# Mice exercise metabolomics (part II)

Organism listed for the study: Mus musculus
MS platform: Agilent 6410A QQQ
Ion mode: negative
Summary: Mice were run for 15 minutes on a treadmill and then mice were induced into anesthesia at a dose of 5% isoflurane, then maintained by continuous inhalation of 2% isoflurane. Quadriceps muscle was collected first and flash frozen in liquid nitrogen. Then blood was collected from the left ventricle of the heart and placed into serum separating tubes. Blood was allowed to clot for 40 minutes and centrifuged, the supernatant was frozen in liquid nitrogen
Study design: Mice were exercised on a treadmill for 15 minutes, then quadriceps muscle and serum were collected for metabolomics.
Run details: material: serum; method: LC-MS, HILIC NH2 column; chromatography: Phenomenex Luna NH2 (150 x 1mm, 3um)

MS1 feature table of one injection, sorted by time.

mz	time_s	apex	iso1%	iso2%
280.985	606	9.4e2	-	-
277.053	606	8.4e2	-	-
330.972	606	7.6e2	-	-
159.846	607	8.4e2	-	-
470.256	607	7.2e2	-	-
136.938	608	9.1e2	-	-
251.038	609	7.8e2	-	-
234.925	610	9.8e2	-	-
330.979	610	8.3e2	-	-
164.838	610	7.3e2	-	-
230.987	611	1.1e3	-	-
317.091	611	1.1e3	-	-
130.992	611	1.1e3	-	-
288.068	612	1.6e3	-	-
304.063	613	9.6e2	-	-
212.931	613	7.2e2	-	-
171.140	614	1.7e3	-	-
257.820	616	9.5e2	-	-
235.184	616	8.2e2	-	-
437.091	617	1.7e3	35	-
276.050	617	1.4e3	-	-
329.097	617	1.1e3	-	-
388.133	617	9.7e2	-	-
304.066	618	7.2e2	-	-
235.182	619	9.7e2	-	-
334.145	621	7.5e2	-	-
250.042	622	1.4e3	-	-
136.936	623	9.7e2	-	-
230.990	623	8.4e2	-	-
251.036	623	7.4e2	-	-
232.999	624	1.1e3	-	-
276.053	625	1.4e3	-	-
327.019	625	1.3e3	-	-
417.076	626	1.5e3	-	-
389.120	627	7.5e2	-	-
209.066	628	8.4e2	-	-
326.026	629	9.9e2	-	-
161.843	629	8.7e2	-	-
135.973	629	7.2e2	-	-
258.921	630	1.6e3	22	-
288.071	632	1.1e3	-	-
211.065	633	8.5e2	-	-
180.996	635	9.7e2	-	-
271.159	635	7.9e2	-	-
380.977	635	7.6e2	-	-
176.045	636	1.8e3	-	-
806.990	636	1.2e3	-	-
177.037	636	1.0e3	-	-
268.802	636	7.6e2	-	-
152.940	637	1.1e3	-	-
185.155	637	8.3e2	-	-
132.870	637	8.0e2	-	-
233.926	638	1.2e3	-	-
326.032	640	1.1e3	-	-
116.968	643	1.4e3	-	-
233.045	647	8.0e2	-	-
176.985	648	1.8e3	-	-
329.094	648	9.7e2	-	-
209.068	648	8.6e2	-	-
134.974	648	7.7e2	-	-
129.093	650	8.0e2	-	-
330.978	650	7.7e2	-	-
230.987	651	1.5e3	-	-
164.840	651	7.7e2	-	-
132.868	651	7.3e2	-	-
177.039	652	1.1e3	-	-
271.088	652	9.2e2	-	-
233.003	653	1.3e3	-	-
261.129	653	7.7e2	-	-
171.140	654	1.6e3	-	-
364.887	654	8.4e2	-	-
130.994	655	1.1e3	-	-
163.027	656	1.3e3	-	-
132.871	656	9.9e2	-	-
268.802	656	8.4e2	-	-
152.940	657	1.3e3	-	-
177.035	658	9.1e2	-	-
235.183	659	8.9e2	-	-
92.930	660	2.3e3	-	-
232.998	662	1.2e3	-	-
176.047	663	1.8e3	-	-
304.062	663	7.3e2	-	-
258.923	664	1.5e3	-	-
152.885	664	1.4e3	-	-
150.888	664	1.3e3	-	-
192.071	665	8.1e2	-	-
170.834	667	1.5e3	-	-
94.927	667	1.4e3	-	-
250.041	667	1.0e3	-	-
255.823	667	7.9e2	-	-
121.031	668	1.0e3	-	-
161.841	668	7.9e2	-	-
331.104	669	1.2e3	-	-
417.073	669	1.2e3	27	-
199.169	670	8.8e2	-	-
287.912	671	1.0e3	-	-
209.067	672	7.9e2	-	-
180.996	673	1.0e3	-	-
257.821	673	8.9e2	-	-
195.035	674	1.2e3	-	-
389.116	675	7.4e2	-	-
330.920	676	9.9e2	-	-
487.289	677	9.8e2	-	-
489.287	677	8.7e2	-	-
326.027	678	1.2e3	-	-
173.959	678	7.7e2	-	-
170.836	679	1.5e3	-	-
199.172	679	9.0e2	-	-
250.040	680	8.3e2	-	-
263.054	681	1.5e3	-	-
257.817	681	7.7e2	-	-
330.976	681	7.3e2	-	-
164.837	682	8.7e2	-	-
253.011	683	7.3e2	-	-
168.836	684	1.1e3	-	-
336.902	684	8.2e2	-	-
284.268	684	7.7e2	-	-
235.182	685	8.2e2	-	-
287.913	686	1.1e3	-	-
152.939	686	1.1e3	-	-
271.088	687	8.1e2	-	-
195.038	689	8.3e2	-	-
134.975	690	8.1e2	-	-
241.218	690	7.3e2	-	-
341.034	691	7.9e2	-	-
209.937	692	1.5e3	-	-
233.924	692	1.3e3	-	-
255.825	692	8.9e2	-	-
232.994	693	1.1e3	-	-
388.136	693	9.8e2	-	-
201.802	693	9.0e2	-	-
152.885	694	8.4e2	-	-
129.092	694	7.3e2	-	-
271.160	695	7.7e2	-	-
234.922	696	1.4e3	-	-
329.095	696	9.7e2	-	-
211.931	696	7.4e2	-	-
316.064	697	1.2e3	-	-
250.045	697	8.8e2	-	-
347.092	698	1.3e3	-	-
174.831	698	9.2e2	-	-
177.039	698	9.2e2	-	-
194.909	699	1.6e3	-	-
304.064	699	9.8e2	-	-
330.921	700	1.2e3	-	-
143.109	701	1.5e3	-	-
195.035	701	1.2e3	-	-
364.890	701	8.2e2	-	-
173.960	701	8.0e2	-	-
255.823	702	8.6e2	-	-
174.956	703	1.1e3	-	-
257.821	703	9.4e2	-	-
233.925	704	1.5e3	-	-
489.283	704	8.2e2	-	-
329.099	705	8.9e2	-	-
268.905	705	7.2e2	-	-
164.839	706	8.0e2	-	-
276.052	707	1.6e3	-	-
330.082	707	1.6e3	-	-
292.892	707	9.5e2	-	-
211.934	707	8.5e2	-	-
327.019	708	1.7e3	29	-
388.130	708	8.6e2	-	-
177.033	708	8.3e2	-	-
234.925	709	1.8e3	-	-
209.934	710	1.6e3	-	-
227.200	710	8.1e2	-	-
271.084	710	7.3e2	-	-
331.107	711	1.6e3	-	-
168.836	711	1.1e3	-	-
159.846	713	1.2e3	-	-
180.994	713	7.9e2	-	-
250.043	715	1.2e3	-	-
341.034	715	1.1e3	-	-
333.107	716	7.4e2	-	-
347.096	717	1.1e3	-	-
129.094	717	7.9e2	-	-
317.096	719	9.7e2	-	-
209.068	719	9.5e2	-	-
277.053	720	8.1e2	-	-
177.032	720	7.2e2	-	-
168.838	721	1.3e3	-	-
326.032	721	1.0e3	-	-
501.263	721	9.8e2	-	-
388.135	722	1.1e3	-	-
230.989	722	8.8e2	-	-
199.171	722	7.7e2	-	-
331.107	723	1.8e3	-	-
330.923	723	1.1e3	-	-
174.957	724	1.3e3	-	-
347.092	725	1.4e3	-	-
288.069	725	1.2e3	-	-
250.042	726	1.2e3	-	-
329.094	727	1.1e3	-	-
171.140	728	1.4e3	-	-
232.998	728	1.3e3	-	-
389.122	729	9.3e2	-	-
501.268	729	9.2e2	-	-
136.892	730	1.2e3	-	-
195.035	730	1.2e3	-	-
486.253	730	8.9e2	-	-
316.064	731	1.4e3	-	-
164.837	731	1.4e3	-	-
268.902	731	1.1e3	-	-
252.980	731	9.0e2	-	-
529.289	732	7.4e2	-	-
172.834	734	1.8e3	-	-
263.056	734	1.7e3	-	-
433.293	734	7.5e2	-	-
327.022	736	1.6e3	-	-
195.038	737	1.2e3	-	-
417.075	737	1.1e3	-	-
196.996	737	7.4e2	-	-
880.023	738	9.8e2	-	-
304.067	738	8.4e2	-	-
121.031	739	1.2e3	-	-
208.073	739	9.8e2	-	-
132.870	740	1.6e3	-	-
433.297	741	8.7e2	-	-
332.085	741	8.7e2	-	-
341.037	741	8.5e2	-	-
389.122	741	8.4e2	-	-
317.093	741	7.4e2	-	-
276.053	742	1.5e3	-	-
486.247	743	7.4e2	-	-
134.867	744	1.5e3	-	-
417.069	744	8.7e2	-	-
209.062	744	8.5e2	-	-
276.049	745	1.5e3	-	-
515.282	745	9.0e2	-	-
461.267	745	7.7e2	-	-
489.279	747	1.1e3	-	-
275.055	747	7.2e2	-	-
513.294	748	8.1e2	-	-
169.835	748	7.6e2	-	-
263.053	749	1.4e3	-	-
705.993	750	9.5e2	-	-
271.086	750	8.2e2	-	-
261.131	750	7.8e2	-	-
389.125	751	9.3e2	-	-
341.033	752	1.2e3	-	-
177.037	752	1.0e3	-	-
529.289	752	8.0e2	-	-
209.936	753	2.1e3	-	-
208.071	753	1.3e3	-	-
292.892	755	1.0e3	-	-
252.998	756	9.7e2	-	-
235.183	756	9.5e2	-	-
339.035	757	2.2e3	-	-
250.984	757	1.9e3	-	-
312.908	757	1.6e3	-	-
289.907	757	8.7e2	-	-
250.044	757	8.3e2	-	-
227.201	758	7.7e2	-	-
470.256	759	1.6e3	-	-
134.867	759	1.1e3	-	-
288.072	760	1.0e3	-	-
489.274	761	1.0e3	-	-
341.038	761	9.4e2	-	-
388.134	762	1.1e3	-	-
501.264	762	1.1e3	-	-
276.052	763	1.3e3	-	-
132.870	763	1.2e3	-	-
316.065	763	1.1e3	-	-
129.093	763	9.1e2	-	-
517.274	763	8.2e2	-	-
289.911	763	7.3e2	-	-
330.079	764	1.1e3	-	-
219.847	764	9.5e2	-	-
341.031	764	8.3e2	-	-
209.066	765	8.2e2	-	-
201.802	766	8.2e2	-	-
331.107	767	1.6e3	-	-
253.016	767	7.7e2	-	-
161.844	768	1.7e3	-	-
317.094	768	1.1e3	-	-
195.904	768	8.4e2	-	-
271.160	768	7.7e2	-	-
176.983	769	7.8e2	-	-
173.959	771	1.1e3	-	-
288.070	771	9.1e2	-	-
199.171	771	8.3e2	-	-
212.931	772	1.3e3	-	-
417.071	772	1.0e3	-	-
227.204	772	7.4e2	-	-
134.867	773	1.5e3	-	-
136.937	773	1.5e3	-	-
327.023	773	1.3e3	-	-
180.991	773	8.1e2	-	-
289.913	773	7.2e2	-	-
330.082	774	1.3e3	-	-
330.979	774	8.2e2	-	-
311.909	774	7.6e2	-	-
250.982	775	2.1e3	-	-
253.020	775	8.4e2	-	-
331.103	776	1.3e3	-	-
310.903	776	8.8e2	-	-
515.287	776	8.4e2	-	-
208.073	777	1.1e3	-	-
880.022	777	9.5e2	-	-
289.909	777	9.0e2	-	-
192.068	777	7.2e2	-	-
270.937	778	9.9e2	-	-
174.832	780	1.2e3	-	-
444.240	781	9.2e2	-	-
270.931	782	9.3e2	-	-
209.062	782	7.4e2	-	-
433.292	783	8.8e2	-	-
116.964	783	7.2e2	-	-
326.025	784	1.1e3	-	-
317.097	784	7.8e2	-	-
164.838	785	1.2e3	-	-
168.838	786	1.4e3	-	-
290.908	786	9.1e2	-	-
472.254	786	7.9e2	-	-
201.806	786	7.3e2	-	-
268.902	787	1.2e3	-	-
299.822	787	8.0e2	-	-
159.846	788	1.8e3	-	-
195.035	788	1.4e3	-	-
417.073	788	1.1e3	-	-
331.108	789	1.2e3	-	-
192.072	789	7.6e2	-	-
171.139	790	1.2e3	-	-
461.272	790	1.0e3	-	-
211.933	791	1.1e3	-	-
311.911	791	9.1e2	-	-
134.867	792	1.4e3	-	-
341.034	792	1.2e3	-	-
304.062	792	8.0e2	-	-
230.988	792	7.9e2	-	-
270.940	792	7.7e2	-	-
880.019	794	8.9e2	-	-
250.041	794	7.3e2	-	-
194.906	795	1.9e3	-	-
195.035	795	1.4e3	-	-
289.913	795	1.3e3	-	-
515.281	795	1.0e3	-	-
314.907	796	9.8e2	-	-
330.923	797	1.4e3	-	-
331.103	797	1.0e3	-	-
470.256	798	9.6e2	-	-
272.885	798	8.3e2	-	-
268.903	799	1.5e3	-	-
402.998	799	7.2e2	-	-
326.030	800	1.0e3	-	-
290.912	800	1.0e3	-	-
280.986	800	7.2e2	-	-
285.098	801	1.8e3	-	-
196.906	801	1.3e3	-	-
331.108	801	1.0e3	-	-
312.909	802	1.9e3	-	-
235.182	802	7.8e2	-	-
289.908	803	1.0e3	-	-
284.271	803	7.5e2	-	-
310.904	805	1.5e3	-	-
121.032	805	9.3e2	-	-
201.804	805	7.8e2	-	-
311.905	805	7.6e2	-	-
292.895	806	2.1e3	-	-
132.871	806	1.4e3	-	-
347.090	806	8.6e2	-	-
299.819	806	8.4e2	-	-
288.066	806	8.3e2	-	-
174.956	807	2.1e3	-	-
170.835	807	1.8e3	-	-
336.899	807	1.7e3	-	-
257.821	807	1.3e3	-	-
326.027	807	1.0e3	-	-
444.239	807	7.3e2	-	-
174.061	808	7.3e2	-	-
214.916	809	1.3e3	-	-
196.903	809	1.1e3	-	-
581.365	809	7.3e2	-	-
270.934	810	8.9e2	-	-
289.912	811	1.1e3	-	-
209.066	811	7.8e2	-	-
132.999	811	7.3e2	-	-
637.355	812	9.7e2	-	-
177.040	812	8.6e2	-	-
257.823	813	1.4e3	-	-
331.103	813	9.7e2	-	-
227.205	814	7.6e2	-	-
417.077	815	7.8e2	-	-
285.102	816	1.5e3	-	-
684.085	816	1.1e3	-	-
562.037	817	2.3e3	-	-
736.035	817	1.0e3	-	-
329.095	818	7.3e2	-	-
501.268	819	1.4e3	-	-
130.995	819	7.7e2	-	-
449.287	820	7.6e2	-	-
331.109	821	9.3e2	-	-
314.912	821	7.5e2	-	-
134.868	822	1.4e3	-	-
330.921	822	1.1e3	-	-
209.066	823	9.2e2	-	-
326.029	823	8.5e2	-	-
196.906	824	1.4e3	-	-
503.276	825	2.1e3	-	-
